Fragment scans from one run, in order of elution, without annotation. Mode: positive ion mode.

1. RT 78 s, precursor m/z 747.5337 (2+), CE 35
1168.8510 9
1005.6196 9
1004.6150 7
917.5670 7
872.5383 9
747.5408 21
739.5219 13
739.0188 12
730.5368 9
385.3684 12
353.2173 9
350.9600 7
341.3413 11
309.1895 8
283.1748 8
265.1639 9
243.1515 10
229.6514 11
221.1384 31
199.1257 12
177.1121 53
175.0959 8
173.4657 18
173.4563 54
161.1167 8
134.0891 8
133.0857 100
131.0700 10

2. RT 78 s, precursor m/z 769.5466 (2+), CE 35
1212.8656 11
916.5678 10
903.3096 8
769.5474 14
761.5341 21
553.6598 7
401.8347 9
385.3676 10
380.7380 8
353.2172 9
341.3410 12
299.9005 7
265.1651 7
227.2780 7
221.1381 27
199.1253 12
177.1120 39
175.0963 10
173.4623 84
173.4527 14
159.1021 6
134.0889 11
133.0857 100
131.0698 10

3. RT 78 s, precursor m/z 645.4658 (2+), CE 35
820.5809 11
778.5812 13
705.9056 12
447.6015 11
349.0083 11
306.8519 13
279.1160 11
274.0173 12
257.3350 11
221.1386 25
199.1258 15
190.5405 11
184.4868 10
177.6136 14
177.1120 81
175.9590 10
173.4656 40
173.4562 91
171.0142 12
155.0982 10
144.2771 9
134.0893 16
133.0857 100
126.1651 8
117.0905 7
115.5784 7

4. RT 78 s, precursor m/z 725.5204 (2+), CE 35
1396.7501 10
1093.6687 10
1049.6497 10
961.5938 11
888.4208 8
784.4909 9
781.6902 17
540.1815 8
385.3680 13
378.3083 8
353.2149 7
351.7452 8
341.3427 10
283.1738 10
260.7821 7
240.9163 7
221.1381 27
197.4618 7
191.9578 7
177.1120 51
173.4645 42
173.4547 40
168.6119 7
161.1167 7
147.8439 7
146.6011 7
134.0894 7
133.0857 100

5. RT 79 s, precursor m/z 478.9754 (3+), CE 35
1183.0493 12
1095.8527 13
683.8093 12
564.6156 11
402.8611 12
315.3106 11
313.5957 11
311.4219 12
294.8755 13
282.3075 11
281.5554 11
247.0956 10
243.4318 10
230.9400 11
229.6433 9
216.7355 11
214.2212 10
177.1122 22
173.4664 18
173.4574 100
173.0766 8
172.1810 10
167.2507 13
165.5021 9
155.0987 18
133.0856 39
126.6888 9
124.1975 8

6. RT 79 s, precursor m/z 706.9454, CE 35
383.9357 13
221.1400 12
177.1125 26
168.1076 15
133.0867 71
106.0458 12
102.0679 23
99.1071 11
89.0602 100
88.8942 11
87.0445 30

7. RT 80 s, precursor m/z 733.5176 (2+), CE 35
1119.5619 9
847.4303 9
726.0096 12
532.3530 10
517.7963 9
242.8655 8
232.1813 8
222.1412 11
221.1383 29
180.3148 7
177.1119 59
173.4663 17
173.4571 82
170.9297 7
166.7993 8
165.4037 7
164.8920 9
159.3513 8
155.0991 8
133.0857 100
131.0699 9

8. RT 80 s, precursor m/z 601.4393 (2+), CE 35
1053.7684 10
1009.7412 7
965.7174 10
921.6861 10
697.4359 6
696.4404 6
652.4020 7
593.4255 6
585.4489 7
481.3028 6
472.7877 7
357.3365 7
314.3134 7
313.3105 11
283.1752 8
221.6399 8
221.1383 26
199.6267 7
199.1252 8
178.1156 7
177.1120 49
175.0960 9
173.4630 38
173.4539 12
134.0887 10
133.0857 100
124.5821 6
117.0908 13

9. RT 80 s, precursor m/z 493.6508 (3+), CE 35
1460.3104 17
863.0983 13
815.4051 13
481.8085 14
437.0995 11
410.8026 12
391.7497 12
384.7038 11
295.2174 14
246.6211 11
241.8409 11
221.1389 27
220.9355 11
210.8806 11
199.6260 11
177.1120 64
173.4654 58
173.4558 100
155.9355 10
154.2878 10
143.1568 8
133.0858 81

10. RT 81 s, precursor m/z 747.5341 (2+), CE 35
1345.9540 9
1300.9249 7
1256.9146 9
1168.8430 14
1081.7914 8
1080.7909 9
1037.7826 7
1005.6232 9
1004.6145 11
961.6006 11
916.5680 10
739.5214 11
739.0176 12
730.5382 10
397.2440 7
385.3682 14
353.2179 9
341.3416 14
309.1907 12
283.1760 9
265.1643 10
221.1382 30
177.1120 54
175.0964 7
173.4600 75
134.0893 7
133.0857 100
131.0704 11

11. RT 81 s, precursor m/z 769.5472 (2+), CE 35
1314.9258 6
1300.9199 8
1257.9034 8
1081.7996 8
1070.9432 6
1057.1963 7
1004.6179 9
975.7358 6
961.5955 6
960.5893 7
916.5585 7
769.5508 8
764.3666 6
397.2428 9
385.3672 10
353.2176 9
341.3418 15
309.1903 7
283.1750 8
265.1633 9
221.1382 32
199.1249 15
177.1119 41
173.4660 11
173.4570 53
161.1173 10
155.0993 6
133.0857 100

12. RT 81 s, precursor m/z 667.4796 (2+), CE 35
1304.3491 7
1096.7938 8
1068.6785 5
964.7116 6
872.5389 9
828.5089 6
740.4648 8
667.4736 6
658.9696 6
615.4408 6
567.8655 6
408.7853 5
398.8187 6
397.2443 7
353.2167 8
313.3096 10
283.1757 6
265.1650 6
251.6643 6
221.6404 8
221.1381 23
199.1252 5
177.1120 46
173.4660 12
173.4566 37
134.0890 10
133.0857 100
131.0704 6

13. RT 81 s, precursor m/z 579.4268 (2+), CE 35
1099.5088 5
1009.7482 8
921.6859 10
920.6812 8
855.5182 6
811.4836 5
795.9061 6
775.4829 6
767.4677 7
740.4623 8
635.3847 9
570.9117 15
450.2758 10
357.3377 5
353.2177 10
313.3097 12
309.1918 7
283.1748 8
221.1382 24
199.1255 6
178.1153 5
177.1121 40
175.0969 6
173.4584 49
134.0893 6
133.0857 100
131.0702 6
117.0908 7

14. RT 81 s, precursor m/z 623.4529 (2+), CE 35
1053.7651 11
725.1732 8
615.4426 10
602.6127 9
494.8055 8
362.8672 9
357.3370 9
353.2193 7
348.5132 8
337.8056 9
313.3093 11
266.1664 8
239.1493 13
221.6402 8
221.1382 13
203.6743 7
178.1153 9
177.1120 40
173.4639 32
173.4542 18
147.3791 9
147.3688 8
147.3589 20
147.3495 12
147.3387 9
134.0892 14
133.0857 100
117.0909 9

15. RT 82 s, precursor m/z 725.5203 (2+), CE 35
712.6043 9
662.0099 11
627.8928 11
615.8167 11
536.4005 11
432.7765 11
399.3206 11
385.3668 15
353.2162 18
341.3416 16
309.1893 14
283.1743 13
240.8061 9
230.1533 13
224.2205 10
221.1382 35
201.0298 10
178.1156 16
177.1121 61
176.1004 8
175.0965 10
173.4664 17
173.4572 100
148.3223 8
139.9354 8
134.0890 10
133.0856 93
127.2049 8

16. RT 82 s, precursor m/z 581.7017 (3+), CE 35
1492.1194 36
1379.8475 34
1364.2354 29
627.3770 28
570.7007 29
389.0832 25
265.2012 29
253.3114 27
232.5024 26
221.1387 42
190.0759 23
177.1121 100
173.4650 86
173.4555 97
147.3781 38
147.3675 41
147.3580 92
147.3477 49
147.3387 32
147.3278 19
147.2565 21

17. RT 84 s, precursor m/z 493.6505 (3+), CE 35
733.5850 13
701.6130 15
501.0185 12
348.7668 14
321.3906 12
313.5448 12
260.4633 11
221.1382 34
218.8574 12
215.2697 14
212.3332 12
203.6498 11
199.1245 13
177.1119 42
173.4581 100
144.6069 9
141.8450 9
133.0857 73
127.9124 8

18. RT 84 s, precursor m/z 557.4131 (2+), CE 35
549.4003 13
520.1566 10
397.6566 10
388.2853 9
373.2368 10
283.1750 10
244.6691 10
243.1524 11
223.0707 11
221.6395 14
221.1382 14
199.1259 10
197.3073 8
183.6992 8
178.0235 9
177.1120 42
173.4628 77
173.4538 17
150.7447 9
150.0245 7
134.4527 7
134.0889 8
133.0857 100
131.3934 6
117.0908 16

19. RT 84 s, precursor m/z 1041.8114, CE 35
233.7924 46
211.8509 35
186.0312 32
177.1120 38
174.1632 32
171.0753 36
164.1798 35
133.0856 100

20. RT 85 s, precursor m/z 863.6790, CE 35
680.3698 20
484.1616 21
244.7334 17
204.0156 19
177.1110 19
159.9731 16
133.0857 100
121.8789 12

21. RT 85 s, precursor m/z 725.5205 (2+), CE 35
1369.8452 9
1213.8915 8
1129.0575 8
1080.8002 10
1048.6498 8
1004.6202 8
992.7414 7
920.4154 7
916.5706 9
872.5400 8
826.6424 8
562.2126 7
545.5115 7
415.1907 7
385.3685 8
353.2171 13
341.3415 16
327.2015 9
309.1910 10
221.1386 23
199.1252 13
178.1158 7
177.1120 61
173.4580 84
161.1171 7
133.0858 100
131.0701 9
124.0805 6

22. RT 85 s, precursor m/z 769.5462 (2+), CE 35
1301.9253 7
1213.8882 9
1212.8773 7
1169.8457 7
1168.8474 8
1065.8639 6
1036.7672 7
960.5884 9
916.5667 5
769.5463 21
761.5363 9
353.2184 6
341.3416 14
327.2011 6
309.1902 8
283.1743 6
265.1652 9
250.8437 6
221.1382 26
199.1255 8
177.1120 59
175.0963 9
173.4643 35
173.4544 23
161.1171 6
134.0891 6
133.0857 100
131.0702 7

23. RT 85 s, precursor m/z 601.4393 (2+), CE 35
738.0618 12
593.9274 10
578.1814 10
498.4987 9
477.0669 9
459.9646 9
453.1181 9
442.8340 10
417.2587 13
405.4702 8
276.4315 9
272.0475 10
270.3719 11
264.3673 8
237.8928 8
226.4275 8
226.0945 8
224.7502 8
221.6399 10
210.2725 8
194.2570 9
177.1120 23
173.4594 100
138.0865 8
134.0892 19
133.0857 62
131.0701 7
117.0909 8

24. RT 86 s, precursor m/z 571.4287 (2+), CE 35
1135.7839 14
937.7709 14
573.3611 14
523.3815 14
458.8033 15
436.8091 14
435.4215 13
408.7491 17
373.2344 14
372.2324 14
368.8834 16
366.6675 15
300.8946 20
266.5495 14
232.9079 46
221.1376 28
178.1158 15
177.6147 12
177.1121 31
173.4608 92
164.9207 23
147.3822 14
147.3734 21
147.3637 27
147.3534 36
147.3435 18
134.0891 17
133.0857 100

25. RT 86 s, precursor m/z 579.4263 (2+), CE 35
925.3987 9
890.9645 10
611.1685 11
313.3119 11
292.3372 10
289.8421 8
257.4383 9
222.1413 11
221.6398 10
221.1380 23
209.0176 9
199.1254 13
177.1118 46
173.4661 22
173.4570 88
133.0857 100
125.7318 6
117.0910 10
115.3672 6
114.5557 7
113.5112 6
110.3531 7
107.4348 6

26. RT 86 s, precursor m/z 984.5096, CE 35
903.4636 94
874.9373 82
687.4749 100
539.6501 81
382.0765 71
353.1074 88
294.9583 74
273.2657 85
253.0374 73
206.0593 63
167.0280 61
163.1712 62

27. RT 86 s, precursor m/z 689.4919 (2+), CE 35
1036.7448 8
691.4644 10
493.5126 6
405.4816 6
358.3447 6
350.8921 6
332.0317 7
318.1394 6
286.4441 6
243.6190 5
236.3963 5
221.1380 15
203.9037 5
188.6080 5
178.1154 6
177.1120 31
173.4592 100
148.7773 5
147.9711 4
140.0064 4
137.1682 5
134.0890 7
133.0857 56
121.4799 4

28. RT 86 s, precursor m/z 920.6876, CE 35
660.5873 49
623.5286 46
576.7502 46
572.0201 44
512.7320 46
415.2362 46
307.2621 41
305.2047 44
253.9010 40
177.1122 50
151.8808 34
146.0969 34
133.0858 100
131.9962 32

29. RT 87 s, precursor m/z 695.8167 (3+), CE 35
1833.3175 12
1534.8754 10
1286.0710 10
1282.2471 10
893.1215 11
408.5498 12
391.0712 9
307.5288 11
283.8731 9
251.3260 8
247.0044 8
242.8251 8
228.2849 10
221.1382 27
177.1120 32
173.4603 100

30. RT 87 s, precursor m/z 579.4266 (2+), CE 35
614.3418 16
581.3646 49
568.8256 13
483.9095 13
396.9727 15
380.7701 16
283.1744 18
258.7761 14
229.4183 14
218.3134 13
179.4874 12
177.1120 16
173.4593 100
147.4032 12
147.3750 17
147.3646 25
147.3545 38
147.3450 17
144.3103 12
140.5675 10
133.0857 69
129.2085 11
115.0744 9
114.7717 11

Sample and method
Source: Homo sapiens
Acquired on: Obitrap ID-X Tribrid
Study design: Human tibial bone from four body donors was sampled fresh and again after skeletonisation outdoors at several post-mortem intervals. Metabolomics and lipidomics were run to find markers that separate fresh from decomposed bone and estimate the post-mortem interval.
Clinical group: deceased body donor
Time: 2-10 days (fresh, pre-placement)
Method: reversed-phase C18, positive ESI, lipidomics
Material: tibial bone
Decomposition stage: Fresh
Study: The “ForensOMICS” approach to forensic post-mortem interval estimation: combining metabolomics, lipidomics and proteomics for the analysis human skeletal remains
